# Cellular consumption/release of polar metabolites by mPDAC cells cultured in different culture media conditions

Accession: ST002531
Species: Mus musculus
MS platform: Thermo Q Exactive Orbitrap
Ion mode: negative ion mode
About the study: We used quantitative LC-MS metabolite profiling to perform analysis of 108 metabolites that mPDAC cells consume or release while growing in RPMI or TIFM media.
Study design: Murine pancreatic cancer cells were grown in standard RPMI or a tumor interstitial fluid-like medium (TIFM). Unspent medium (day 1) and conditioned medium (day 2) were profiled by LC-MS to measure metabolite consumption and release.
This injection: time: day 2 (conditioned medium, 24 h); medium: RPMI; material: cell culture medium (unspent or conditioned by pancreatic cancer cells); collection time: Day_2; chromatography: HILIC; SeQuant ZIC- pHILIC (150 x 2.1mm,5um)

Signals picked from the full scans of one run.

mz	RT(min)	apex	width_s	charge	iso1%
275.937	9.12	6.9e4	7	-	-
753.651	9.12	6.6e4	13	-	-
137.893	9.12	6.5e4	18	-	-
294.403	9.12	5.4e4	31	-	-
256.742	9.12	5.1e4	8	-	-
168.752	9.12	4.9e4	37	-	-
144.137	9.12	4.9e4	17	-	-
216.293	9.12	4.1e4	6	-	-
74.221	9.12	4.1e4	11	-	-
200.952	9.12	3.8e4	5	-	-
320.558	9.12	3.6e4	10	-	-
258.923	9.14	2.2e5	12	-	-
119.987	9.14	2.1e5	14	-	-
74.941	9.14	1.8e5	8	-	-
121.034	9.14	1.2e5	7	-	-
98.958	9.14	1.1e5	17	-	-
132.947	9.14	8.5e4	7	-	-
250.852	9.14	6.7e4	21	-	-
109.795	9.14	5.7e4	21	-	-
232.614	9.14	5.6e4	26	-	-
264.922	9.14	5.3e4	23	-	-
146.693	9.14	4.6e4	32	-	-
165.602	9.14	4.6e4	24	-	-
85.200	9.14	3.9e4	8	-	-
83.742	9.14	3.2e4	21	-	-
138.020	9.14	3.1e4	12	-	-
159.515	9.15	1.6e5	13	-	-
121.984	9.15	9.2e4	11	-	-
98.960	9.15	8.7e4	18	-	-
253.943	9.15	8.0e4	8	-	-
201.804	9.15	8.0e4	24	-	-
174.965	9.15	7.5e4	6	-	-
159.458	9.15	7.2e4	19	-	-
469.735	9.15	7.1e4	12	-	-
250.850	9.15	6.8e4	18	-	-
216.296	9.15	6.6e4	18	-	-
287.174	9.15	6.2e4	20	-	-
245.159	9.15	6.1e4	18	-	-
237.872	9.15	5.9e4	20	-	-
162.539	9.15	5.8e4	21	-	-
97.521	9.15	5.6e4	20	-	-
301.903	9.15	5.4e4	30	-	-
108.137	9.15	5.2e4	13	-	-
93.007	9.15	5.0e4	10	-	-
149.316	9.15	4.9e4	24	-	-
115.603	9.15	4.4e4	26	-	-
154.870	9.15	4.2e4	13	-	-
76.960	9.15	4.2e4	19	-	-
201.636	9.15	4.2e4	18	-	-
164.985	9.15	4.0e4	24	-	-
121.884	9.15	3.8e4	23	-	-
74.531	9.15	3.8e4	21	-	-
74.843	9.15	3.8e4	24	-	-
70.628	9.15	3.7e4	13	-	-
76.971	9.17	1.9e5	10	-	-
210.844	9.17	1.3e5	17	-	-
160.843	9.17	1.2e5	17	-	-
88.005	9.17	1.0e5	8	-	-
662.393	9.17	9.7e4	19	-	-
220.015	9.17	9.6e4	19	-	-
753.663	9.17	7.5e4	13	-	-
360.115	9.17	6.1e4	10	-	-
115.004	9.17	6.0e4	6	-	-
95.033	9.17	5.7e4	14	-	-
158.588	9.17	5.2e4	23	-	-
98.807	9.17	5.1e4	18	-	-
192.243	9.17	5.0e4	7	-	-
94.773	9.17	4.9e4	23	-	-
167.008	9.17	4.7e4	8	-	-
292.106	9.17	4.6e4	11	-	-
152.923	9.17	4.4e4	19	-	-
71.795	9.17	4.1e4	21	-	-
78.090	9.17	3.9e4	7	-	-
74.226	9.17	3.6e4	18	-	-
638.051	9.19	1.3e5	13	-	-
74.962	9.19	9.3e4	19	-	-
154.882	9.19	7.9e4	14	-	-
221.007	9.19	6.0e4	17	-	-
128.692	9.19	5.6e4	21	-	-
411.494	9.19	5.3e4	18	-	-
136.086	9.19	5.1e4	26	-	-
79.106	9.19	4.0e4	32	-	-
166.966	9.19	3.9e4	14	-	-
85.250	9.19	3.6e4	12	-	-
77.757	9.19	3.1e4	9	-	-
215.019	9.21	1.9e5	13	-	-
282.036	9.21	1.5e5	13	-	-
325.029	9.21	8.6e4	11	-	-
184.704	9.21	7.2e4	25	-	-
294.399	9.21	6.8e4	9	-	-
350.359	9.21	6.8e4	16	-	-
119.313	9.21	6.3e4	20	-	-
192.245	9.21	5.8e4	19	-	-
224.273	9.21	5.4e4	8	-	-
384.521	9.21	5.2e4	13	-	-
256.744	9.21	5.2e4	20	-	-
160.575	9.21	4.9e4	8	-	-
173.091	9.21	4.7e4	14	-	-
81.553	9.21	4.7e4	20	-	-
125.903	9.21	4.5e4	11	-	-
